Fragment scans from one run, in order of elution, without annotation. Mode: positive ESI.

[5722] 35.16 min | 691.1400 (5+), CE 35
619.5801 (5), 623.1094 (29), 637.0244 (3), 642.8718 (5), 661.2081 (6), 671.5093 (4), 673.4937 (3), 676.2152 (6), 677.7785 (8), 679.2813 (6), 745.5261 (4), 754.1312 (3), 774.3690 (11), 778.5657 (100), 787.2806 (8), 801.7054 (9), 803.3532 (11), 819.3769 (3), 821.9094 (5), 826.3257 (83), 831.0132 (3), 1882.6473 (4), 1950.4763 (8), 1961.6901 (17), 1962.8212 (5), 1980.3674 (7), 1991.8434 (5), 1994.0487 (3)

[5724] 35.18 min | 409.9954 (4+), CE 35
381.4352 (4), 398.2322 (15), 428.6765 (4), 464.5544 (4), 479.2546 (76), 498.8682 (10), 502.8544 (3), 508.2130 (12), 522.9368 (100), 524.1841 (6), 525.9440 (4), 596.6454 (5), 653.4040 (4), 654.1776 (30), 655.1401 (3), 660.8071 (20), 667.4520 (13), 668.4876 (5), 726.2725 (8), 727.3073 (5)

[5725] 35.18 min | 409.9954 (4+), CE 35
334.5401 (3), 381.4669 (3), 398.4520 (9), 428.5183 (4), 473.3747 (3), 479.2774 (68), 480.1875 (3), 498.8890 (16), 508.2365 (12), 514.1766 (3), 523.0424 (100), 525.3690 (3), 596.7128 (6), 654.1392 (27), 655.1008 (7), 660.7455 (15), 661.5954 (4), 667.5172 (13), 668.5859 (6), 726.0105 (6), 726.9698 (8)

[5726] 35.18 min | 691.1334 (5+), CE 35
596.7552 (5), 623.1923 (24), 643.1559 (7), 661.3387 (6), 682.3517 (3), 745.8204 (5), 754.2473 (5), 759.3445 (3), 774.2733 (5), 774.9515 (3), 778.8321 (100), 787.4881 (8), 803.4570 (8), 826.5526 (80), 1869.6897 (5), 1894.7137 (4), 1915.6920 (4), 1957.5774 (5), 1959.5629 (4), 1966.3943 (9), 1995.6003 (14), 1999.5060 (4)

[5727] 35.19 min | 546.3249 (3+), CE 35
428.2277 (4), 479.1324 (11), 498.8581 (5), 508.2830 (4), 596.6651 (17), 654.1503 (35), 655.1880 (3), 660.6120 (10), 661.3363 (4), 667.5269 (11), 668.6111 (3), 705.1638 (6), 717.9592 (5), 718.6323 (5), 727.2231 (3), 752.9172 (4), 761.7599 (100), 762.7328 (17), 782.7531 (3), 855.4361 (3), 1191.7184 (5), 1192.8430 (3)

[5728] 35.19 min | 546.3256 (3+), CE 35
391.9798 (4), 479.2077 (9), 499.1341 (4), 508.3691 (4), 534.5607 (5), 596.3618 (8), 596.9639 (9), 654.1964 (37), 655.4445 (3), 660.5093 (6), 661.2940 (6), 667.5866 (9), 705.0731 (4), 718.2150 (7), 753.5664 (3), 761.8097 (100), 762.5753 (11), 855.5189 (4), 1191.7520 (4)

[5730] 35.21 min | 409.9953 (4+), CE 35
202.9587 (3), 334.3098 (3), 398.2869 (12), 428.4727 (9), 464.9872 (4), 473.3930 (4), 479.3961 (81), 498.9653 (17), 499.8871 (3), 508.1723 (18), 523.0054 (100), 524.3855 (3), 596.6307 (9), 653.8750 (20), 654.6365 (16), 660.7375 (13), 667.5182 (18), 668.5956 (7), 726.1439 (8), 727.3504 (5)

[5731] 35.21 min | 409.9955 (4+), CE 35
334.3473 (3), 381.4366 (4), 398.3307 (11), 428.2841 (4), 479.2611 (67), 499.0374 (18), 508.2951 (14), 522.9348 (100), 525.4440 (3), 526.4182 (5), 596.6407 (6), 654.1435 (29), 655.2621 (4), 660.7073 (22), 667.4742 (16), 668.4872 (7), 726.3191 (10), 727.4055 (3)

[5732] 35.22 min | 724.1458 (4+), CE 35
524.1929 (6), 536.5967 (7), 663.1512 (24), 670.0977 (21), 702.0141 (53), 705.4943 (7), 706.4136 (7), 714.7942 (5), 782.1734 (4), 823.1810 (30), 893.0855 (100), 912.2982 (7), 928.1646 (6), 935.8034 (23), 982.2911 (11), 1026.3904 (6), 1888.6550 (6), 1937.3210 (15), 1942.1443 (9), 1944.4840 (18), 1963.4720 (12), 1964.8866 (6), 1972.7844 (60), 1974.5038 (16), 1980.9298 (16), 1991.7103 (21), 1995.3054 (15), 1997.4381 (15)

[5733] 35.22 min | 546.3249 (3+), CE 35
428.5187 (3), 479.3381 (11), 499.2061 (5), 508.1243 (5), 534.8316 (5), 596.7479 (18), 653.9203 (25), 654.7443 (21), 660.7170 (14), 667.5423 (10), 668.4982 (4), 718.1849 (12), 727.5280 (4), 753.2045 (3), 761.7610 (100), 762.6463 (27), 1191.5961 (4), 1192.7368 (4)

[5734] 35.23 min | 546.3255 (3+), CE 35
479.2245 (11), 498.9187 (6), 508.1022 (7), 596.6591 (19), 653.9913 (29), 654.6624 (7), 660.4875 (11), 661.1674 (4), 667.5096 (10), 668.5418 (3), 696.0375 (5), 705.2581 (4), 718.2038 (9), 727.4986 (5), 752.6967 (5), 761.8095 (100), 1191.7401 (5)

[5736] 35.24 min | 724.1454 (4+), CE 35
491.8820 (4), 524.2465 (9), 536.3432 (5), 663.1861 (16), 670.1104 (21), 674.3983 (5), 684.6656 (5), 697.5842 (5), 702.0248 (54), 705.2659 (7), 706.3939 (5), 710.6076 (4), 782.1269 (4), 820.4496 (4), 823.0176 (30), 826.3760 (3), 893.0391 (100), 893.8049 (5), 912.2734 (12), 936.0034 (11), 981.7040 (5), 1026.1447 (6), 1954.6588 (9), 1965.4747 (4), 1969.8016 (5), 1974.6027 (4), 1979.0634 (9), 1987.7584 (9)

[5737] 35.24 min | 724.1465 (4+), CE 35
492.1560 (5), 536.5648 (4), 663.2323 (15), 670.1934 (22), 674.0978 (3), 697.6819 (3), 702.1675 (41), 782.2790 (5), 823.1457 (23), 883.6497 (4), 887.5339 (4), 893.2518 (100), 912.2619 (11), 935.9327 (8), 981.7682 (4), 1943.8479 (4), 1963.4762 (3), 1964.7507 (4), 1978.7415 (5), 1987.4105 (6)

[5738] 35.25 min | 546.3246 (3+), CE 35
479.2178 (11), 498.9664 (5), 508.0967 (4), 533.8598 (3), 596.6531 (21), 654.1442 (33), 660.8077 (17), 667.5106 (8), 705.1651 (4), 718.2083 (7), 752.7416 (4), 761.7726 (100), 1191.7631 (5), 1192.8252 (3)

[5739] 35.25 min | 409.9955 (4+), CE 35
398.2018 (13), 473.2824 (5), 479.2409 (71), 498.8421 (13), 502.8272 (3), 508.2696 (14), 522.9716 (100), 524.1110 (3), 525.2488 (4), 596.4295 (5), 653.8324 (18), 654.5488 (17), 660.7711 (14), 667.5305 (15), 668.6600 (4), 726.1831 (8)

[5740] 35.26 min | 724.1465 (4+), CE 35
520.4959 (6), 524.3873 (13), 663.0839 (25), 669.9771 (24), 701.9848 (41), 705.3505 (9), 709.9261 (8), 782.0117 (8), 822.9684 (19), 843.4144 (7), 883.6281 (8), 893.0031 (100), 912.0914 (8), 928.1923 (8), 935.8213 (10), 1907.5468 (19), 1910.5608 (27), 1916.3098 (14), 1943.4182 (11), 1946.9086 (19), 1950.7665 (16), 1951.3967 (45), 1973.2502 (11), 1978.6648 (18), 1987.3966 (7), 1989.1062 (11), 1995.7855 (17), 1998.5240 (36)

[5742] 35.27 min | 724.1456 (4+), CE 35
520.3252 (3), 536.6410 (6), 663.1866 (23), 670.0911 (19), 702.1657 (64), 703.5980 (3), 706.6003 (4), 709.3140 (4), 782.1884 (3), 823.1952 (34), 883.8296 (3), 893.2266 (100), 911.9778 (7), 912.6084 (7), 928.3381 (4), 935.7454 (7), 982.1588 (3), 1026.7773 (5), 1845.1891 (3), 1903.7048 (4), 1935.9543 (5), 1960.5792 (4), 1965.3834 (5), 1970.4305 (7), 1976.5588 (5), 1978.4047 (10), 1980.9628 (14), 1983.8572 (8)

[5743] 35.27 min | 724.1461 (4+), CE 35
520.5813 (4), 524.3063 (6), 536.3378 (8), 662.9488 (18), 670.0054 (25), 674.3293 (3), 701.9780 (54), 705.4865 (6), 823.0306 (25), 893.0881 (100), 893.8080 (4), 912.2675 (13), 928.3123 (6), 935.7906 (7), 1026.4023 (6), 1039.6328 (3), 1905.9916 (3), 1924.9213 (6), 1928.9066 (8), 1943.9454 (4), 1959.0619 (3), 1967.0673 (5), 1971.8829 (32), 1984.4061 (4), 1985.2043 (5), 1988.9114 (6), 1989.9652 (5), 1996.5623 (19)

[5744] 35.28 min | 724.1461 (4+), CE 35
520.5533 (3), 536.5374 (6), 663.2349 (16), 670.3279 (20), 697.6744 (3), 702.1656 (61), 782.2107 (5), 823.1919 (32), 883.7719 (4), 893.2620 (100), 912.3301 (14), 928.4023 (5), 935.7806 (8), 936.4511 (5), 1026.2375 (3), 1946.9236 (5), 1979.3295 (7)

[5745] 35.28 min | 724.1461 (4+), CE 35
520.3316 (5), 524.2916 (25), 662.9290 (20), 665.3583 (6), 669.9820 (34), 674.1035 (5), 684.7258 (5), 687.2932 (6), 697.4070 (7), 701.9344 (72), 703.1680 (10), 705.4859 (18), 710.0855 (7), 781.9818 (6), 822.8981 (43), 843.3906 (8), 892.9493 (100), 912.1152 (10), 935.5818 (8), 981.5240 (7), 1890.0953 (8), 1955.4164 (9), 1963.8334 (9), 1970.7865 (6), 1979.3167 (5), 1985.2719 (84), 1988.8217 (9), 1993.1619 (10)

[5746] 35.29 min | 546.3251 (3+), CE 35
428.3075 (4), 479.1229 (10), 499.1900 (4), 508.2969 (8), 514.3714 (8), 534.6401 (5), 596.6013 (19), 597.5486 (5), 623.6811 (4), 647.1464 (3), 654.1767 (34), 655.2158 (5), 660.7626 (12), 667.5002 (10), 668.5421 (6), 705.1790 (4), 718.1505 (8), 753.1526 (6), 761.7786 (100), 762.7991 (17), 1191.8534 (3)

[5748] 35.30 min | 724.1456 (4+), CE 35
491.7353 (4), 520.4012 (5), 536.5837 (8), 663.1516 (15), 666.6772 (4), 670.0602 (20), 684.3571 (5), 697.6661 (5), 702.1002 (82), 703.0530 (4), 782.2647 (6), 823.1747 (46), 843.6182 (4), 869.2259 (3), 893.2503 (100), 894.3624 (4), 912.1201 (11), 912.8658 (5), 928.1589 (4), 935.8074 (11), 936.5214 (3), 981.8410 (5), 1026.4153 (7), 1898.5155 (6), 1966.2291 (6), 1990.6676 (7), 1994.4066 (14), 1997.4391 (5)

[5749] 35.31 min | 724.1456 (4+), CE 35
422.2618 (6), 524.3199 (21), 536.3657 (7), 662.9509 (25), 669.8757 (24), 697.5093 (7), 701.9504 (64), 703.9707 (6), 705.3069 (12), 706.2564 (6), 712.0289 (6), 822.8998 (45), 843.7316 (5), 883.6157 (6), 892.9590 (100), 912.1081 (17), 917.8647 (7), 935.6856 (11), 981.5066 (6), 1026.1479 (7), 1943.5472 (9), 1956.8007 (10), 1971.2675 (9), 1977.2972 (9), 1988.8523 (10), 1994.3171 (6), 1996.4176 (12), 1997.5090 (8)

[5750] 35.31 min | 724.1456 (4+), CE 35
520.4677 (4), 536.5400 (6), 608.4042 (3), 663.1864 (15), 670.0635 (21), 670.7433 (3), 674.5384 (3), 702.1836 (68), 706.3269 (3), 713.6783 (3), 782.4103 (6), 823.2018 (33), 893.3179 (100), 912.3233 (9), 913.2642 (3), 928.3463 (4), 935.8926 (11), 1026.2849 (5), 1982.9027 (5), 1986.1515 (7)

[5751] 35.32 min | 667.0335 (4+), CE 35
627.1817 (22), 631.4022 (33), 632.5363 (4), 658.3841 (3), 735.1641 (4), 740.7882 (13), 741.4110 (31), 773.2703 (4), 773.9799 (6), 779.5534 (100), 813.1552 (4), 835.5613 (12), 836.2099 (4), 840.9426 (8), 841.6173 (88), 854.6721 (3), 860.4539 (12), 861.1431 (4), 1956.3821 (4), 1959.3539 (11), 1999.1316 (3)

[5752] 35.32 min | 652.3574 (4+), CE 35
493.0009 (5), 751.1816 (36), 811.8664 (8), 812.7405 (5), 821.2099 (100)

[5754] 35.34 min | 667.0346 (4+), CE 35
627.1094 (24), 631.4841 (32), 722.0685 (4), 741.0974 (37), 773.3825 (6), 774.0723 (7), 779.4164 (94), 807.0218 (4), 813.1219 (10), 835.6801 (18), 841.5084 (100), 854.4766 (3), 860.2241 (13), 861.0005 (5), 1949.7474 (4), 1969.4034 (5)

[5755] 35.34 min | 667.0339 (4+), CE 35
627.2203 (14), 631.3218 (28), 741.1140 (32), 773.6835 (9), 774.3123 (4), 778.8849 (5), 779.5576 (83), 835.6484 (8), 836.3455 (7), 841.6688 (100), 860.5145 (10), 861.2729 (4), 1950.3875 (4), 1962.7968 (23), 1969.2172 (7), 1996.9451 (9)

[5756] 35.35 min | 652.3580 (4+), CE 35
751.0588 (42), 811.9482 (9), 815.1620 (5), 821.0771 (100), 1998.4169 (8)

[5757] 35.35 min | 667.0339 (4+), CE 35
627.0593 (21), 631.3463 (34), 649.6495 (3), 735.2890 (4), 741.0698 (31), 773.6502 (14), 779.3509 (90), 813.0275 (7), 835.7684 (20), 841.3625 (100), 854.3858 (3), 860.4131 (15), 1916.5289 (4), 1933.5867 (4), 1937.5968 (4), 1965.6559 (5), 1999.0785 (4)

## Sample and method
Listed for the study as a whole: food metagenome, blank sample
Instrument: LTQ-FT (Thermo Fisher Scientific)
Sample: food: Bread; organism: food metagenome
Dataset: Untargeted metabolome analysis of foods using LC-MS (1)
